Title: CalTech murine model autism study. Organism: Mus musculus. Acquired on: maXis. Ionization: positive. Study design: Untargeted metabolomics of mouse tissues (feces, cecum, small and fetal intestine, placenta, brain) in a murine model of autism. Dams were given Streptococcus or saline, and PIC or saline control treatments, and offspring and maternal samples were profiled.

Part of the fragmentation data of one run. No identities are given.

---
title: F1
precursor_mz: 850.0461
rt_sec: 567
moz: [86.1042,124.9983,184.0727,185.9932,187.0042,211.2039,233.9465,241.0050,282.2866,285.2566,300.2922,305.9707,343.1964,431.9584,451.9569,460.9033,530.6890,533.2854,575.5053,597.4730,666.6420,684.6598,685.6425,686.6792,691.5952,695.9874,719.4623,722.4808,780.5499,781.5526,789.5258,800.9144,807.9990,809.0342,847.5834,850.0519]
int: [124,99,270,121,117,110,92,103,92,103,99,135,103,99,121,99,96,135,121,262,223,167,96,92,110,92,103,131,390,145,96,96,1000,255,99,291]

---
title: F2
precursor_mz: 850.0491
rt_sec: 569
moz: [135.1129,146.9816,155.9724,177.0149,177.9218,184.8862,195.0697,210.0709,226.0133,234.9095,240.0081,269.2308,282.2719,295.9381,305.9844,328.3138,346.3306,492.1535,530.5309,536.9488,648.6257,666.6301,684.6530,685.6496,712.4491,721.4712,780.5437,781.5516,807.9000,808.0017,808.9929,830.4064,832.5082,846.6027,847.5972,850.0460]
int: [74,164,77,98,104,74,110,110,119,116,83,86,155,110,292,83,98,80,89,89,83,196,280,77,83,104,298,152,77,1000,193,80,86,167,104,485]

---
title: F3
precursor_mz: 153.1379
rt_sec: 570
moz: [92.9503,103.9471,110.0660,126.0634,131.0306,138.9790,153.1376]
int: [68,76,42,91,144,99,1000]

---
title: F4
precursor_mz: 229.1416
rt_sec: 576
moz: [137.9855,148.0740,167.0753,213.1125,229.1416]
int: [101,83,62,68,1000]

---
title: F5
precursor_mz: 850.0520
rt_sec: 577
moz: [93.0741,122.1009,184.0717,245.9358,251.1636,265.2710,275.9725,301.2929,305.9818,325.0045,328.2940,379.3152,391.9419,471.2198,478.3146,479.3315,503.1720,584.9634,666.6523,667.5538,667.6289,676.0000,684.6561,780.5255,780.5566,781.5493,806.5082,807.4885,807.9990,809.0068,832.5735,833.5184,846.5435,847.5897,848.5488,850.0611]
int: [93,85,377,93,73,99,73,76,211,99,76,96,73,85,76,85,73,90,172,76,149,115,152,85,93,73,73,85,1000,332,130,82,79,121,121,302]

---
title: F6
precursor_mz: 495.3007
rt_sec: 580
moz: [80.0283,182.1274,184.0765,246.9259,258.1122,284.0562,284.8154,298.9738,322.0125,345.8878,346.8036,355.8237,359.9332,399.2768,433.3121,436.7876,444.2822,446.7414,449.2488,452.8109,464.8231,465.3654,495.2960]
int: [47,78,64,108,47,52,52,76,49,38,122,61,78,87,58,87,99,47,55,78,38,64,1000]

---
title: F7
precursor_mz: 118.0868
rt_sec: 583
moz: [116.9730,117.9617,118.0863,118.1064,118.1523]
int: [102,168,1000,107,25]

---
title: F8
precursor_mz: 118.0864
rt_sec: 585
moz: [94.9469,118.0862]
int: [96,1000]

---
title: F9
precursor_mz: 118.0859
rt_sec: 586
moz: [99.9738,118.0863]
int: [93,1000]

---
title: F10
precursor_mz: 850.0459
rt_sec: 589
moz: [97.0645,184.0715,232.9194,246.9143,264.2690,305.9786,306.9826,311.3137,325.1862,364.1413,382.3076,385.2749,391.9394,451.9046,468.2397,480.2926,505.1468,543.9626,572.5172,575.5075,604.5209,648.6718,666.6374,667.6371,675.9724,684.6517,685.6514,711.5503,721.4824,780.5623,789.9978,807.9976,808.9186,808.9992,847.5421,850.0443]
int: [55,341,60,64,151,132,90,60,81,68,73,75,55,58,62,83,55,60,60,104,81,81,68,73,58,166,104,60,156,115,64,1000,64,198,62,168]

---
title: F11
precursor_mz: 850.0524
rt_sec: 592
moz: [104.1053,151.1491,184.0744,185.9453,208.9603,223.9783,264.2648,281.9747,300.2802,305.9774,323.2213,381.1901,419.2751,440.9927,451.9527,567.3655,607.5120,648.6182,667.6321,668.3021,670.9672,675.9856,676.9719,684.6461,685.6545,685.6985,725.1868,780.5428,781.5529,807.9980,809.0011,809.3835,836.6945,847.7130,848.5097,850.0427]
int: [95,88,902,95,88,85,85,88,105,302,85,98,85,136,119,88,102,122,129,98,95,98,136,325,312,125,102,115,119,983,156,92,88,139,163,1000]

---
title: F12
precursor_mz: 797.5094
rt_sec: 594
moz: [81.0328,86.0965,125.1006,143.0695,167.1079,167.9749,181.1217,184.0728,185.0793,185.1168,186.1192,199.1322,207.1014,221.1169,383.2438,397.2589,405.2295,419.2488,420.2388,528.3442,581.3676,603.3451,617.3734,652.5342,652.5683,653.5422,654.5596,655.5287,721.4780,779.4964,780.4979,793.5887,794.5745,795.5137,795.5742,797.5158]
int: [26,26,33,38,75,27,149,1000,48,40,27,262,54,83,47,64,67,76,27,28,65,58,33,44,28,154,58,28,26,129,72,43,80,27,78,85]

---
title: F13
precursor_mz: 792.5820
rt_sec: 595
moz: [86.0988,87.0458,121.0683,153.1285,164.0069,166.0542,167.1080,181.1213,184.0729,185.0751,185.1237,199.1331,265.2594,267.2714,268.2736,307.1914,310.3116,354.2708,383.2453,385.2757,388.2939,649.5262,651.5414,652.5282,653.4869,653.5502,654.5637,655.5551,747.4971,772.4967,779.4764,789.5290,790.5566]
int: [50,21,23,28,21,35,22,62,1000,30,39,61,24,41,23,21,21,24,43,58,25,54,326,86,27,151,55,34,25,22,42,24,59]

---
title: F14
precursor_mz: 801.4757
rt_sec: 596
moz: [101.0623,120.9663,121.1008,125.0000,146.9836,181.1221,184.0735,185.0792,186.0822,196.1468,199.1274,200.1383,337.2738,384.2616,405.2199,419.2429,562.7023,582.3691,601.5165,603.3510,604.3508,623.5000,747.4982,757.5178,758.5219,767.2128,770.1974,779.4988,780.4947,784.5783,797.4361,797.5865,798.5632,799.4966,799.5639,801.4741]
int: [33,39,36,124,86,101,767,85,84,37,84,34,33,39,51,77,29,38,76,70,35,96,55,38,37,31,32,81,111,43,30,83,121,73,33,1000]

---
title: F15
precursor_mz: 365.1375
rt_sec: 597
moz: [138.0501,157.8058,166.9824,175.1352,184.0758,199.9637,224.1719,233.2265,234.0197,256.9824,264.2658,265.2679,280.8640,291.0886,292.3003,322.1270,327.1006,333.7198,336.9161,343.8554,347.3213,357.2923,357.3600,357.7992,361.1731,363.1768,363.2933,365.1354]
int: [74,88,85,74,470,74,95,64,53,46,233,110,95,67,99,78,57,81,39,60,110,88,67,205,71,49,67,1000]

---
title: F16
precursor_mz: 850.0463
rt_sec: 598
moz: [86.0934,96.0916,146.9791,184.0727,200.0114,299.9279,305.9741,385.1422,398.3575,400.2826,407.9422,428.2461,524.3261,543.9930,550.4820,561.5469,598.4860,666.5681,666.6225,667.6560,675.9703,684.6509,685.6289,686.6525,721.0807,722.4834,758.5775,780.5628,808.0062,809.0082,812.6815,836.6252,846.5372,846.7274,848.4899,850.0500]
int: [76,78,91,179,76,71,255,73,78,88,73,73,81,83,71,73,88,88,101,96,134,258,83,104,86,83,86,252,1000,96,78,73,88,81,83,386]

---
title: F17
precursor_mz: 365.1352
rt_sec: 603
moz: [81.0699,85.0992,96.0661,101.0685,109.1046,156.1128,156.8891,158.9622,161.1361,168.9902,184.0726,185.0788,233.0989,247.0073,252.2649,256.8858,264.1442,264.1946,264.2695,265.2678,279.9746,290.2891,292.3002,299.8022,318.1199,320.1978,357.2963,363.1917,365.1357]
int: [79,60,55,74,66,38,93,76,63,87,495,74,38,76,52,41,60,57,205,71,68,96,46,82,60,55,60,38,1000]

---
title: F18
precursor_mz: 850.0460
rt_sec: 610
moz: [146.9836,159.1149,159.1431,184.0739,233.1680,245.9334,275.9691,282.2831,283.2895,305.9802,361.2752,400.2798,471.9790,502.3304,508.1728,549.2568,597.4888,607.0704,641.1522,666.6457,667.5927,675.9650,684.6402,685.6409,722.4847,780.5628,781.5657,782.5660,807.8979,807.9985,808.0782,809.0219,824.0150,846.6876,848.5391,850.0457]
int: [99,82,143,373,93,114,90,125,108,166,90,99,87,85,96,93,105,122,93,143,111,210,166,99,99,96,131,131,96,1000,82,210,87,155,344,589]

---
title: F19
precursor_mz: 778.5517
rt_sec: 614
moz: [124.9994,146.9816,184.0732,185.0774,307.3026,361.2768,385.2726,386.2755,387.2912,389.3041,392.2904,597.4789,598.4870,637.5581,638.5637,693.9805,721.4764,722.4804,732.5037,774.5207,775.5350,776.5543,778.5471]
int: [42,59,1000,53,23,23,80,52,38,24,59,36,23,58,27,24,36,20,21,34,40,123,221]

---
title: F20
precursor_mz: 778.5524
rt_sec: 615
moz: [124.9988,146.9819,184.0735,185.0768,385.2733,387.2895,392.2877,575.5082,597.4873,635.5374,637.5510,721.4753,774.5384,775.5466,776.5548,778.5524]
int: [54,90,1000,26,55,48,26,26,36,21,59,36,25,35,97,180]

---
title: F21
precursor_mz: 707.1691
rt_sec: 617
moz: [125.0004,151.0396,167.0576,168.0534,184.0730,185.0795,223.0412,225.0415,266.2881,270.9746,285.0105,286.0116,287.0067,300.0698,339.2840,340.2947,341.2964,355.0727,356.0707,357.0655,361.0278,364.2715,371.0978,372.1008,373.0983,375.1044,431.0941,446.1262,447.1170,562.5345,563.5251,703.5524,704.5607,705.5519,705.5914,707.1697]
int: [42,19,22,21,263,19,29,17,17,17,40,21,24,22,34,88,39,21,29,26,22,21,22,41,74,38,29,18,57,22,17,101,61,34,36,1000]

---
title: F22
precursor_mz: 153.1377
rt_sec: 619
moz: [112.0879,113.0193,125.0859,135.0484,135.0655,135.0897,153.1379]
int: [40,94,62,46,96,25,1000]

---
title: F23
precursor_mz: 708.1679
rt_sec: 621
moz: [79.0536,155.0062,184.0736,185.0736,264.2647,266.2454,271.9378,306.2867,340.3019,341.3004,355.0627,356.0693,357.0671,358.0617,359.2633,366.2729,375.1001,430.0400,447.1215,447.7295,448.1148,470.7717,564.5477,579.9592,657.8633,677.2638,686.5372,692.5851,694.5752,704.5605,705.4753,705.5378,705.5905,706.5291,708.1712]
int: [44,45,1000,51,38,40,59,47,47,54,47,69,110,50,55,37,54,38,45,54,38,40,34,34,42,41,62,57,38,99,64,38,85,52,504]

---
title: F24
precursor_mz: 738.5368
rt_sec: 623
moz: [95.0875,107.0818,117.0741,122.1047,124.9969,133.1015,146.9853,157.1104,177.1648,184.0235,184.0732,185.0789,237.2057,242.9848,306.2858,311.2565,312.2672,330.2740,340.2864,361.2766,365.2697,367.1125,453.3552,468.0408,484.3247,597.4883,598.4908,599.4888,603.5319,722.5152,730.6530,735.4888,735.5940,736.5243,736.5945,738.5478]
int: [21,16,16,21,16,28,25,15,17,18,642,34,20,15,24,72,21,28,17,21,23,19,19,21,60,282,132,46,76,21,16,30,17,25,25,1000]

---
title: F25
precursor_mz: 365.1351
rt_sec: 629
moz: [121.0991,151.1132,176.9893,184.0751,184.8839,191.9039,192.9936,239.8938,250.8831,264.1925,264.2658,267.2737,281.1151,336.2824,343.9852,346.8614,352.9967,357.2949,360.0334,363.1525,363.2930,365.1353]
int: [100,79,96,279,133,67,121,79,83,96,221,46,92,83,67,67,75,129,117,75,96,1000]

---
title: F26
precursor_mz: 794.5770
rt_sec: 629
moz: [86.1018,124.9989,184.0316,184.0726,185.0784,267.2688,651.5282,652.5372,653.4860,653.5508,654.5546,790.5595,791.5403,792.3183,792.5723]
int: [38,53,21,1000,92,33,76,67,24,151,130,49,48,22,230]

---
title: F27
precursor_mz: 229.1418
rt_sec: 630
moz: [145.9377,155.9809,183.1197,189.0899,189.1095,229.1438]
int: [56,59,66,79,75,1000]

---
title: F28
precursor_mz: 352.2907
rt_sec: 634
moz: [124.9963,165.8748,172.0528,178.0271,179.0200,184.0739,185.0437,185.0804,200.8558,248.2483,256.2556,264.2676,265.2725,266.1825,266.2314,266.2656,294.0563,316.1185,331.8842,343.2837,343.7821,344.2812,344.7868,350.1974,350.2812]
int: [27,25,37,29,30,1000,43,62,27,20,76,742,40,32,42,32,25,34,44,335,54,32,37,30,39]

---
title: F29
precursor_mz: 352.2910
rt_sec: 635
moz: [79.0539,82.0648,83.0830,85.1026,86.0979,95.0862,96.0819,115.9982,123.1233,124.9989,151.0392,152.8453,167.0326,180.0793,184.0740,185.0773,189.0010,230.1451,238.0623,239.2315,241.9558,247.2437,253.0824,264.2695,265.2737,268.1364,303.0025,308.9009,312.3132,315.2592,343.2913,343.7954,344.0136,350.1729,350.1957,350.3144]
int: [94,44,39,43,94,38,54,46,63,41,41,47,43,35,1000,90,38,46,49,44,39,38,36,855,124,41,35,35,47,39,427,139,33,30,55,35]

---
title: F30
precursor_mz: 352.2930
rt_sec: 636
moz: [83.0839,85.0643,95.0835,107.0872,124.9969,137.1263,144.0641,166.0646,184.0232,184.0734,185.0858,186.0785,196.1221,197.0425,234.8898,239.2361,247.2473,256.2608,264.2687,265.2685,265.7875,266.2707,270.0944,276.1513,308.9026,308.9672,312.1454,316.1048,326.9120,343.2876,343.7970,344.2912]
int: [45,30,34,37,34,38,27,51,30,954,34,27,37,44,35,31,39,42,1000,179,46,39,24,58,27,45,35,30,38,318,51,44]

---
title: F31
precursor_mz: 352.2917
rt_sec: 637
moz: [82.0650,86.0967,95.0829,99.1180,125.0017,172.0361,184.0738,185.0782,186.0794,195.0994,209.2102,239.2397,243.2114,247.2385,256.2598,257.2549,262.1898,263.1693,264.2695,265.2694,271.9001,305.1456,335.1352,343.2847,343.7936,344.2855]
int: [32,38,35,39,140,28,1000,109,56,23,38,21,23,26,44,26,21,21,543,143,33,21,24,160,63,28]

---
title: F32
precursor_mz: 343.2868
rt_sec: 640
moz: [86.0977,121.1030,125.0053,163.0800,166.0648,168.0360,184.0733,184.1569,185.0768,194.1860,239.2366,241.2409,251.1879,252.1278,256.2593,257.2665,264.2276,264.2687,265.2798,266.2864,308.2893,315.2685,341.1590,341.1967,341.2754,341.3592]
int: [44,56,44,64,44,36,1000,48,99,46,44,46,40,83,44,56,26,756,97,123,56,50,50,50,119,34]

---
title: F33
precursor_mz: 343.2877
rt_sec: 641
moz: [145.8895,167.8831,173.1348,183.0822,184.0294,184.0716,185.0740,240.2258,257.2730,260.8976,264.2674,265.1908,265.2736,266.9995,284.1057,293.1641,299.1138,302.8249,303.7511,320.9095,324.1612,325.2308,326.7993,340.8370,341.2747,343.2850]
int: [61,113,71,42,84,862,52,57,61,44,1000,44,391,29,93,32,27,57,59,34,52,34,52,39,160,147]

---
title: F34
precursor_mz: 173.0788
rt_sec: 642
moz: [111.0604,133.9053,173.0778]
int: [139,63,1000]

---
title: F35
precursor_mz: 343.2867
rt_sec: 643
moz: [105.0496,110.1050,124.9978,130.0601,133.1002,149.1350,184.0720,240.2326,260.1479,262.8394,264.2675,265.2721,266.2805,274.1976,301.0703,314.1774,319.9116,326.2907,341.1156,341.2023,341.2653,343.2829]
int: [126,95,186,71,67,71,466,91,142,63,1000,186,119,115,103,99,83,75,95,198,304,209]

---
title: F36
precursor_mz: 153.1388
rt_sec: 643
moz: [113.0437,124.0850,126.0652,151.1276,153.1365]
int: [103,112,79,70,1000]

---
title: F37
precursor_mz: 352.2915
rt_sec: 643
moz: [84.0374,85.1017,124.9984,150.0579,155.1822,184.0731,185.0735,186.0773,206.0100,256.2629,257.2671,264.1957,264.2688,265.2719,312.3287,315.2529,316.0996,318.7069,343.2458,343.2853,343.7856]
int: [26,42,57,20,23,1000,64,29,25,56,33,22,548,104,47,26,20,26,24,228,79]

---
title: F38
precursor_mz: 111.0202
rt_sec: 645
moz: [78.9976,88.0058,89.0637,97.0115,98.0093,100.0157,100.0619,101.0084,106.0157,109.0181]
int: [173,444,222,1000,117,383,130,185,481,284]

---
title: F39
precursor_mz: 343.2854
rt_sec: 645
moz: [105.0327,124.9990,149.1229,175.9565,184.0731,186.0844,222.2191,239.9027,264.2315,264.2717,264.8277,265.2557,265.2785,266.7574,341.2651,343.2874]
int: [86,125,76,97,1000,142,111,45,55,837,38,156,325,38,253,426]

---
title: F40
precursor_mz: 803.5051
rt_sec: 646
moz: [86.0981,124.9955,146.9819,164.9936,184.0737,185.0795,264.2659,266.9963,268.0015,282.0033,283.9641,283.9977,284.9981,520.5103,547.2596,548.2550,619.4580,620.4750,623.4980,624.5071,743.4671,744.4617,747.4902,748.5104,757.5314,767.4799,785.4802,785.8080,786.4875,800.5405,800.5858,801.5515,803.5161]
int: [40,39,79,21,1000,49,24,61,25,32,21,198,31,33,43,25,64,24,42,33,48,21,36,22,23,55,84,20,53,52,58,54,75]
